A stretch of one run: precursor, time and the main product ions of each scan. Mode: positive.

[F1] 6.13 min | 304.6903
* 141.984 | 32
* 160.094 | 63
* 171.966 | 32
* 195.881 | 47
* 221.029 | 52
* 229.892 | 32
* 236.886 | 72
* 248.136 | 27
* 257.298 | 33
* 261.166 | 35
* 261.898 | 85
* 261.952 | 38
* 271.154 | 43
* 280.902 | 100
* 281.893 | 55
* 282.899 | 37
* 285.186 | 33
* 288.159 | 47
* 293.187 | 45
* 298.921 | 32
* 300.233 | 37
* 303.152 | 30

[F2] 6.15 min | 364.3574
* 89.055 | 9
* 141.055 | 12
* 149.058 | 13
* 201.159 | 10
* 218.866 | 12
* 243.100 | 22
* 251.052 | 8
* 292.269 | 11
* 298.962 | 9
* 308.946 | 8
* 338.905 | 15
* 343.814 | 7
* 364.360 | 100

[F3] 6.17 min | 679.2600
* 81.029 | 6
* 101.095 | 4
* 137.104 | 4
* 180.107 | 3
* 247.838 | 6
* 273.180 | 5
* 302.705 | 3
* 331.237 | 3
* 337.107 | 45
* 338.112 | 10
* 339.104 | 4
* 365.136 | 100
* 365.190 | 4
* 366.142 | 18
* 367.146 | 4
* 399.136 | 5
* 409.271 | 3
* 438.816 | 5
* 456.406 | 3
* 497.796 | 4
* 676.528 | 3
* 677.531 | 5

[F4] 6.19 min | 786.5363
* 81.067 | 9
* 99.074 | 8
* 117.090 | 8
* 123.040 | 7
* 166.123 | 11
* 177.116 | 11
* 204.066 | 7
* 217.179 | 10
* 281.124 | 8
* 311.247 | 9
* 337.099 | 21
* 358.322 | 10
* 363.357 | 7
* 365.136 | 7
* 420.209 | 7
* 525.337 | 11
* 701.348 | 7
* 776.557 | 12
* 782.531 | 10
* 782.886 | 9
* 784.693 | 7
* 786.542 | 100

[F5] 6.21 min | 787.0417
* 186.125 | 10
* 190.899 | 7
* 231.073 | 11
* 263.998 | 10
* 276.895 | 7
* 302.210 | 7
* 311.063 | 7
* 314.854 | 15
* 351.121 | 7
* 441.298 | 9
* 562.371 | 7
* 587.510 | 7
* 680.298 | 7
* 735.486 | 8
* 746.580 | 8
* 748.155 | 7
* 757.550 | 8
* 783.548 | 8
* 783.874 | 8
* 784.081 | 11
* 784.582 | 13
* 787.041 | 100

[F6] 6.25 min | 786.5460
* 99.040 | 9
* 127.107 | 5
* 265.181 | 5
* 297.163 | 5
* 302.703 | 11
* 337.109 | 23
* 443.244 | 6
* 447.297 | 7
* 449.074 | 5
* 485.132 | 6
* 485.344 | 9
* 505.328 | 5
* 553.080 | 6
* 597.072 | 7
* 617.586 | 6
* 713.416 | 5
* 738.041 | 5
* 766.589 | 5
* 782.700 | 7
* 783.560 | 7
* 784.797 | 5
* 786.538 | 100

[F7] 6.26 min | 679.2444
* 187.787 | 5
* 215.147 | 3
* 228.815 | 5
* 233.178 | 7
* 247.828 | 4
* 248.162 | 9
* 267.179 | 3
* 325.219 | 4
* 337.104 | 42
* 338.043 | 3
* 338.108 | 18
* 339.112 | 8
* 364.160 | 4
* 365.138 | 100
* 366.142 | 44
* 409.251 | 5
* 429.885 | 5
* 496.375 | 5
* 525.346 | 8
* 559.318 | 4
* 621.418 | 4
* 677.462 | 3

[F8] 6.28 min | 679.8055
* 87.039 | 4
* 186.119 | 4
* 195.123 | 5
* 228.819 | 4
* 313.700 | 4
* 328.879 | 5
* 331.231 | 4
* 337.106 | 51
* 338.071 | 5
* 338.112 | 14
* 351.224 | 4
* 365.098 | 11
* 365.138 | 100
* 366.137 | 41
* 367.144 | 14
* 374.295 | 4
* 410.121 | 5
* 420.161 | 4
* 437.789 | 6
* 467.308 | 6
* 496.834 | 6
* 643.510 | 5

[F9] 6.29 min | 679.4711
* 159.154 | 2
* 206.132 | 2
* 228.816 | 3
* 233.171 | 3
* 286.865 | 4
* 302.209 | 5
* 317.890 | 3
* 337.108 | 35
* 338.113 | 8
* 351.223 | 3
* 353.937 | 2
* 365.137 | 100
* 366.141 | 26
* 389.239 | 3
* 435.820 | 2
* 438.284 | 4
* 452.796 | 2
* 467.533 | 2
* 467.807 | 2
* 505.339 | 2
* 524.342 | 2
* 592.380 | 4

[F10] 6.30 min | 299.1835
* 206.972 | 6
* 253.171 | 16
* 253.213 | 6
* 253.903 | 8
* 254.169 | 6
* 256.260 | 6
* 256.918 | 8
* 257.115 | 8
* 257.261 | 7
* 258.870 | 12
* 258.973 | 8
* 283.177 | 9
* 299.186 | 100

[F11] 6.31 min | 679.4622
* 115.074 | 4
* 186.134 | 6
* 207.010 | 3
* 233.181 | 6
* 337.105 | 58
* 338.111 | 14
* 339.110 | 7
* 342.223 | 5
* 365.139 | 100
* 366.077 | 5
* 366.140 | 25
* 367.137 | 5
* 371.248 | 4
* 409.278 | 8
* 433.327 | 4
* 447.296 | 4
* 505.335 | 4
* 532.877 | 4
* 552.325 | 4
* 612.422 | 3
* 631.974 | 4
* 663.440 | 4

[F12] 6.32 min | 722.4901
* 81.065 | 4
* 108.083 | 7
* 124.081 | 4
* 175.135 | 8
* 262.190 | 4
* 383.144 | 7
* 439.200 | 5
* 440.213 | 4
* 495.277 | 14
* 497.274 | 5
* 551.334 | 13
* 552.340 | 7
* 607.393 | 47
* 608.377 | 6
* 646.865 | 4
* 663.453 | 100
* 664.459 | 34
* 665.468 | 5
* 668.036 | 5
* 685.436 | 50
* 686.434 | 16
* 698.851 | 5

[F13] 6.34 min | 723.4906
* 155.106 | 3
* 233.175 | 3
* 239.945 | 3
* 337.278 | 4
* 383.146 | 6
* 439.206 | 10
* 440.211 | 5
* 495.268 | 26
* 496.272 | 5
* 551.329 | 46
* 552.333 | 9
* 607.390 | 60
* 608.395 | 20
* 609.395 | 3
* 610.407 | 3
* 622.025 | 3
* 663.455 | 100
* 664.225 | 3
* 664.454 | 48
* 665.459 | 14
* 685.435 | 36
* 686.443 | 12

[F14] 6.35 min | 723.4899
* 117.089 | 3
* 157.121 | 2
* 233.172 | 2
* 383.146 | 3
* 384.145 | 2
* 439.207 | 19
* 440.204 | 2
* 441.215 | 2
* 495.269 | 27
* 496.268 | 7
* 551.327 | 30
* 552.329 | 14
* 553.344 | 3
* 607.391 | 42
* 608.393 | 8
* 609.406 | 2
* 663.452 | 100
* 664.458 | 51
* 665.463 | 12
* 685.437 | 39
* 686.433 | 7
* 687.439 | 3

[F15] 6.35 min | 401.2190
* 115.961 | 13
* 117.958 | 12
* 125.971 | 9
* 185.947 | 11
* 273.868 | 9
* 280.090 | 12
* 304.930 | 9
* 334.924 | 10
* 352.682 | 100
* 353.179 | 31
* 353.679 | 34
* 354.183 | 18
* 368.000 | 24
* 368.996 | 15
* 369.999 | 12
* 377.006 | 18
* 378.001 | 12
* 379.012 | 20
* 390.215 | 16
* 390.706 | 9
* 392.231 | 16
* 399.305 | 45

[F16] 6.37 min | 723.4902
* 233.183 | 2
* 327.078 | 2
* 383.137 | 7
* 439.207 | 5
* 440.210 | 4
* 495.268 | 26
* 496.270 | 8
* 497.269 | 3
* 551.330 | 32
* 552.334 | 11
* 607.395 | 46
* 608.394 | 19
* 609.392 | 4
* 663.455 | 100
* 664.455 | 40
* 664.522 | 3
* 665.459 | 10
* 685.437 | 32
* 686.434 | 14
* 686.507 | 2
* 687.443 | 4
* 721.501 | 2

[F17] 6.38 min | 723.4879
* 108.084 | 1
* 175.135 | 1
* 383.138 | 2
* 384.151 | 2
* 439.202 | 7
* 440.202 | 1
* 495.269 | 14
* 496.273 | 5
* 497.286 | 1
* 551.330 | 19
* 552.333 | 6
* 553.336 | 1
* 607.392 | 30
* 608.389 | 11
* 609.392 | 3
* 663.375 | 2
* 663.453 | 100
* 664.459 | 53
* 665.455 | 10
* 666.459 | 2
* 685.435 | 25
* 686.437 | 10

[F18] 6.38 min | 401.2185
* 115.962 | 23
* 148.962 | 14
* 163.073 | 14
* 325.158 | 13
* 338.992 | 11
* 348.998 | 11
* 352.678 | 100
* 353.180 | 61
* 353.676 | 93
* 354.178 | 28
* 357.999 | 19
* 358.995 | 16
* 361.683 | 11
* 368.002 | 26
* 368.996 | 10
* 374.704 | 15
* 378.000 | 39
* 378.998 | 15
* 380.715 | 10
* 381.794 | 12
* 397.963 | 16
* 399.309 | 56

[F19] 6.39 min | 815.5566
* 115.064 | 5
* 151.820 | 7
* 154.138 | 6
* 157.123 | 5
* 244.165 | 5
* 259.155 | 5
* 337.199 | 6
* 345.242 | 5
* 356.067 | 9
* 387.238 | 6
* 400.252 | 6
* 547.248 | 5
* 551.328 | 7
* 563.374 | 13
* 595.196 | 7
* 608.400 | 5
* 663.457 | 5
* 681.263 | 6
* 751.985 | 5
* 813.094 | 8
* 813.574 | 12
* 815.563 | 100

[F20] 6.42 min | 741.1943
* 149.043 | 15
* 175.135 | 13
* 195.152 | 8
* 221.084 | 9
* 225.042 | 19
* 239.098 | 13
* 281.053 | 16
* 299.062 | 100
* 300.063 | 22
* 301.060 | 9
* 355.072 | 14
* 356.065 | 9
* 359.029 | 34
* 360.037 | 11
* 415.036 | 20
* 416.037 | 11
* 429.086 | 32
* 430.084 | 14
* 431.088 | 11
* 503.105 | 52
* 504.101 | 32
* 505.099 | 13

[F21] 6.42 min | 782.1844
* 87.039 | 12
* 124.083 | 18
* 223.062 | 17
* 224.072 | 14
* 233.173 | 14
* 300.064 | 14
* 337.102 | 24
* 338.107 | 14
* 357.092 | 11
* 358.086 | 16
* 371.105 | 12
* 372.106 | 15
* 373.101 | 13
* 374.094 | 14
* 446.112 | 13
* 447.131 | 15
* 448.123 | 14
* 505.119 | 13
* 551.334 | 18
* 663.452 | 40
* 780.223 | 14
* 782.191 | 100

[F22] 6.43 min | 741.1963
* 167.051 | 7
* 221.081 | 8
* 225.044 | 9
* 239.094 | 33
* 240.096 | 9
* 281.053 | 20
* 299.062 | 100
* 300.063 | 28
* 301.062 | 10
* 355.069 | 26
* 356.076 | 11
* 359.027 | 26
* 360.030 | 13
* 415.037 | 12
* 416.038 | 9
* 429.091 | 37
* 430.090 | 18
* 431.089 | 15
* 503.108 | 69
* 504.109 | 34
* 505.104 | 18
* 506.110 | 12

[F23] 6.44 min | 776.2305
* 111.065 | 11
* 223.067 | 23
* 266.998 | 12
* 281.052 | 10
* 285.012 | 27
* 297.091 | 10
* 299.062 | 41
* 355.070 | 69
* 356.070 | 28
* 357.072 | 14
* 359.034 | 17
* 371.101 | 100
* 372.104 | 61
* 373.097 | 26
* 429.091 | 31
* 430.086 | 11
* 445.125 | 35
* 446.120 | 21
* 447.103 | 14
* 503.099 | 12
* 504.107 | 19
* 664.453 | 13

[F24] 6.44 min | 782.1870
* 124.085 | 18
* 195.083 | 11
* 195.158 | 17
* 223.063 | 19
* 224.064 | 15
* 226.039 | 16
* 264.089 | 14
* 281.065 | 13
* 299.070 | 12
* 300.064 | 16
* 337.112 | 19
* 356.062 | 20
* 357.071 | 22
* 358.070 | 13
* 362.024 | 11
* 371.103 | 11
* 373.098 | 24
* 374.101 | 17
* 388.294 | 11
* 431.103 | 15
* 505.107 | 18
* 782.184 | 100

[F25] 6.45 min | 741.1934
* 149.041 | 19
* 167.056 | 9
* 225.043 | 10
* 239.091 | 20
* 281.051 | 25
* 299.062 | 100
* 300.064 | 33
* 301.064 | 9
* 344.976 | 14
* 355.074 | 29
* 359.034 | 24
* 361.032 | 11
* 415.038 | 23
* 417.034 | 11
* 429.092 | 46
* 430.093 | 16
* 431.087 | 13
* 433.298 | 12
* 503.108 | 47
* 504.102 | 34
* 505.110 | 19
* 506.108 | 10

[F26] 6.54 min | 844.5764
* 175.135 | 10
* 206.135 | 7
* 215.160 | 9
* 244.166 | 7
* 307.025 | 6
* 374.963 | 5
* 414.734 | 6
* 429.083 | 7
* 447.293 | 6
* 450.966 | 5
* 542.120 | 7
* 624.964 | 6
* 635.062 | 6
* 693.547 | 7
* 745.537 | 8
* 779.958 | 9
* 784.931 | 7
* 798.078 | 10
* 818.837 | 7
* 840.883 | 9
* 842.599 | 22
* 844.580 | 100

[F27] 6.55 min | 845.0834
* 106.028 | 6
* 117.092 | 6
* 159.132 | 6
* 198.108 | 7
* 215.146 | 8
* 233.180 | 6
* 264.252 | 5
* 329.171 | 6
* 337.103 | 15
* 363.173 | 5
* 563.277 | 5
* 564.353 | 6
* 602.183 | 8
* 621.461 | 7
* 622.424 | 6
* 648.348 | 5
* 656.924 | 6
* 823.075 | 6
* 841.602 | 8
* 842.083 | 9
* 842.581 | 8
* 845.078 | 100

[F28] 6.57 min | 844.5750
* 99.078 | 12
* 153.065 | 18
* 166.130 | 15
* 175.131 | 12
* 259.207 | 14
* 302.712 | 21
* 329.167 | 13
* 338.106 | 12
* 349.779 | 19
* 377.043 | 12
* 435.768 | 13
* 502.916 | 12
* 563.379 | 14
* 757.270 | 13
* 795.562 | 13
* 819.010 | 16
* 825.100 | 14
* 837.368 | 19
* 841.577 | 13
* 841.920 | 15
* 842.136 | 16
* 844.577 | 100

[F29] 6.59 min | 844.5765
* 81.021 | 20
* 123.077 | 14
* 180.118 | 14
* 239.085 | 16
* 276.127 | 16
* 323.185 | 16
* 353.009 | 17
* 389.296 | 18
* 399.197 | 19
* 433.914 | 15
* 434.094 | 17
* 510.803 | 17
* 518.007 | 15
* 718.270 | 28
* 731.025 | 16
* 766.321 | 16
* 823.230 | 14
* 831.143 | 23
* 842.431 | 14
* 842.612 | 20
* 842.704 | 16
* 844.588 | 100

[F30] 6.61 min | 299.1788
* 138.064 | 5
* 165.995 | 7
* 241.175 | 7
* 253.182 | 15
* 253.258 | 11
* 253.915 | 7
* 297.236 | 5
* 299.183 | 100

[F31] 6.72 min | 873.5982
* 87.046 | 12
* 197.170 | 11
* 299.057 | 7
* 395.965 | 9
* 418.794 | 10
* 447.812 | 10
* 497.329 | 10
* 521.156 | 7
* 531.432 | 9
* 556.984 | 7
* 559.522 | 8
* 664.929 | 10
* 668.969 | 10
* 732.300 | 7
* 737.490 | 8
* 804.932 | 10
* 830.036 | 9
* 869.687 | 7
* 870.574 | 12
* 871.114 | 13
* 871.630 | 15
* 873.596 | 100

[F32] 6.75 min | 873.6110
* 167.056 | 11
* 175.131 | 28
* 195.146 | 15
* 203.133 | 13
* 221.116 | 14
* 244.163 | 11
* 283.247 | 11
* 293.775 | 11
* 313.716 | 14
* 330.220 | 12
* 380.705 | 12
* 432.985 | 12
* 512.026 | 15
* 563.395 | 14
* 648.455 | 12
* 740.340 | 13
* 800.150 | 11
* 822.561 | 15
* 824.201 | 11
* 871.154 | 27
* 871.627 | 17
* 873.599 | 100

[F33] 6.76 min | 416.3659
* 80.944 | 4
* 81.066 | 3
* 119.964 | 4
* 151.075 | 26
* 152.078 | 5
* 191.108 | 8
* 205.124 | 7
* 213.125 | 3
* 213.922 | 3
* 219.144 | 3
* 233.151 | 3
* 299.896 | 3
* 337.097 | 3
* 341.102 | 3
* 346.993 | 4
* 353.098 | 3
* 360.993 | 5
* 370.191 | 4
* 373.321 | 3
* 385.392 | 4
* 397.247 | 3
* 416.367 | 100

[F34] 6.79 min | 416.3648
* 105.032 | 6
* 149.058 | 9
* 151.074 | 55
* 152.071 | 6
* 152.084 | 7
* 165.104 | 7
* 177.091 | 5
* 181.123 | 4
* 187.092 | 7
* 201.131 | 6
* 205.121 | 11
* 237.185 | 5
* 239.156 | 9
* 262.183 | 5
* 272.103 | 6
* 315.177 | 6
* 351.212 | 5
* 373.033 | 6
* 376.937 | 5
* 391.291 | 6
* 397.341 | 5
* 416.370 | 100

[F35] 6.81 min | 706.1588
* 115.073 | 9
* 117.086 | 9
* 137.056 | 8
* 162.060 | 8
* 175.132 | 7
* 213.128 | 9
* 227.199 | 8
* 232.110 | 8
* 239.079 | 8
* 322.120 | 9
* 337.103 | 20
* 365.136 | 100
* 366.140 | 33
* 380.213 | 9
* 444.754 | 7
* 455.372 | 8
* 467.302 | 7
* 522.830 | 8
* 645.409 | 8
* 663.023 | 9
* 663.474 | 7
* 706.149 | 31

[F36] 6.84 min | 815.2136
* 221.086 | 8
* 225.042 | 11
* 239.096 | 30
* 240.099 | 10
* 241.090 | 8
* 281.051 | 15
* 285.014 | 9
* 299.064 | 33
* 300.069 | 11
* 337.108 | 8
* 355.070 | 100
* 356.067 | 39
* 357.069 | 12
* 359.028 | 10
* 415.038 | 14
* 417.039 | 7
* 429.089 | 37
* 430.088 | 7
* 431.088 | 8
* 489.059 | 7
* 503.102 | 10
* 505.118 | 7

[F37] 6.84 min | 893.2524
* 221.087 | 12
* 223.063 | 18
* 225.047 | 9
* 281.048 | 10
* 282.051 | 9
* 299.062 | 18
* 302.209 | 14
* 355.072 | 100
* 356.073 | 30
* 357.071 | 16
* 359.033 | 18
* 371.103 | 69
* 372.101 | 34
* 373.097 | 17
* 374.103 | 9
* 429.089 | 24
* 430.089 | 9
* 445.122 | 34
* 446.128 | 23
* 447.117 | 18
* 503.103 | 26
* 815.202 | 12

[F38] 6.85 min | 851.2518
* 167.052 | 10
* 223.062 | 22
* 281.051 | 11
* 299.057 | 20
* 337.121 | 19
* 341.017 | 9
* 355.068 | 76
* 356.071 | 21
* 371.103 | 100
* 372.101 | 34
* 373.108 | 21
* 374.104 | 10
* 429.093 | 17
* 445.122 | 54
* 446.121 | 18
* 446.288 | 10
* 447.119 | 13
* 449.106 | 12
* 519.130 | 9
* 577.120 | 11
* 578.141 | 10
* 834.237 | 10

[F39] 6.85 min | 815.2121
* 147.066 | 13
* 168.058 | 9
* 177.093 | 9
* 225.044 | 9
* 239.096 | 28
* 281.050 | 18
* 285.014 | 10
* 295.099 | 10
* 299.062 | 50
* 301.058 | 10
* 355.071 | 100
* 356.073 | 49
* 357.072 | 22
* 359.031 | 30
* 375.083 | 10
* 415.026 | 10
* 429.093 | 11
* 431.085 | 10
* 437.000 | 8
* 503.102 | 14
* 505.103 | 14
* 590.378 | 9

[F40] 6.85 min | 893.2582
* 109.023 | 9
* 115.073 | 13
* 223.058 | 10
* 239.094 | 13
* 273.186 | 13
* 281.053 | 13
* 285.013 | 13
* 297.088 | 17
* 298.087 | 13
* 299.062 | 27
* 301.060 | 10
* 355.071 | 78
* 356.072 | 27
* 357.067 | 23
* 359.042 | 10
* 371.101 | 100
* 372.092 | 19
* 429.088 | 19
* 445.117 | 32
* 447.122 | 12
* 503.103 | 10
* 578.121 | 12

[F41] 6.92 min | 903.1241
* 233.161 | 10
* 234.170 | 10
* 253.044 | 11
* 255.150 | 10
* 273.706 | 14
* 291.220 | 11
* 295.068 | 11
* 316.722 | 18
* 409.832 | 14
* 509.092 | 9
* 529.726 | 14
* 559.518 | 9
* 618.104 | 9
* 637.133 | 11
* 685.418 | 12
* 735.451 | 11
* 790.497 | 14
* 867.793 | 14
* 900.532 | 13
* 900.946 | 11
* 901.597 | 11
* 903.126 | 100

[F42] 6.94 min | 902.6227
* 83.079 | 8
* 87.047 | 9
* 92.036 | 9
* 99.081 | 10
* 134.974 | 10
* 181.086 | 9
* 241.170 | 10
* 273.198 | 17
* 347.061 | 10
* 487.324 | 9
* 544.868 | 13
* 556.368 | 9
* 564.373 | 8
* 738.533 | 10
* 785.349 | 8
* 797.100 | 9
* 818.048 | 10
* 835.928 | 9
* 845.070 | 9
* 900.140 | 11
* 900.637 | 44
* 902.619 | 100

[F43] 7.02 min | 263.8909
* 109.073 | 6
* 128.962 | 5
* 164.075 | 6
* 171.975 | 5
* 180.979 | 5
* 203.008 | 5
* 218.901 | 5
* 220.878 | 7
* 221.842 | 11
* 226.886 | 6
* 232.868 | 8
* 232.998 | 5
* 233.881 | 6
* 234.900 | 14
* 235.880 | 4
* 235.906 | 14
* 249.992 | 5
* 251.892 | 6
* 253.912 | 6
* 261.882 | 18
* 262.133 | 100
* 262.178 | 14

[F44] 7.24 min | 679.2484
* 115.964 | 2
* 173.130 | 2
* 207.016 | 2
* 243.091 | 2
* 293.007 | 2
* 308.894 | 2
* 315.049 | 2
* 337.107 | 51
* 338.110 | 13
* 365.136 | 100
* 366.139 | 19
* 367.145 | 3
* 397.834 | 2
* 412.980 | 2
* 435.260 | 3
* 522.088 | 4
* 551.513 | 2
* 573.301 | 3
* 595.028 | 3
* 599.320 | 2
* 616.070 | 2
* 677.452 | 2

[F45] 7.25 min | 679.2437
* 117.960 | 2
* 123.070 | 2
* 124.083 | 2
* 160.980 | 2
* 170.014 | 3
* 252.863 | 2
* 308.200 | 2
* 329.945 | 2
* 337.107 | 51
* 338.112 | 7
* 339.115 | 2
* 365.137 | 100
* 366.141 | 14
* 367.147 | 5
* 485.852 | 2
* 554.031 | 2
* 596.010 | 2
* 603.314 | 2
* 640.994 | 2
* 677.050 | 2
* 677.097 | 3
* 677.470 | 2

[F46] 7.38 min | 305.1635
* 151.061 | 19
* 165.053 | 32
* 177.127 | 27
* 177.983 | 18
* 180.997 | 22
* 187.028 | 16
* 190.006 | 16
* 191.890 | 38
* 193.913 | 31
* 245.889 | 19
* 247.977 | 18
* 252.905 | 17
* 254.899 | 18
* 270.016 | 23
* 270.917 | 24
* 277.919 | 18
* 280.906 | 100
* 286.128 | 20
* 287.915 | 25
* 299.892 | 25
* 300.918 | 18
* 303.118 | 19

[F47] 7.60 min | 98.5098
* 77.999 | 9
* 78.996 | 10
* 87.001 | 100
* 88.001 | 11
* 90.944 | 16
* 95.009 | 7
* 96.007 | 69
* 97.006 | 18

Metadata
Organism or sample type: Homo sapiens
Acquired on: maXis
Clinical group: healthy
Material: feces
Title: DrugMetabolism
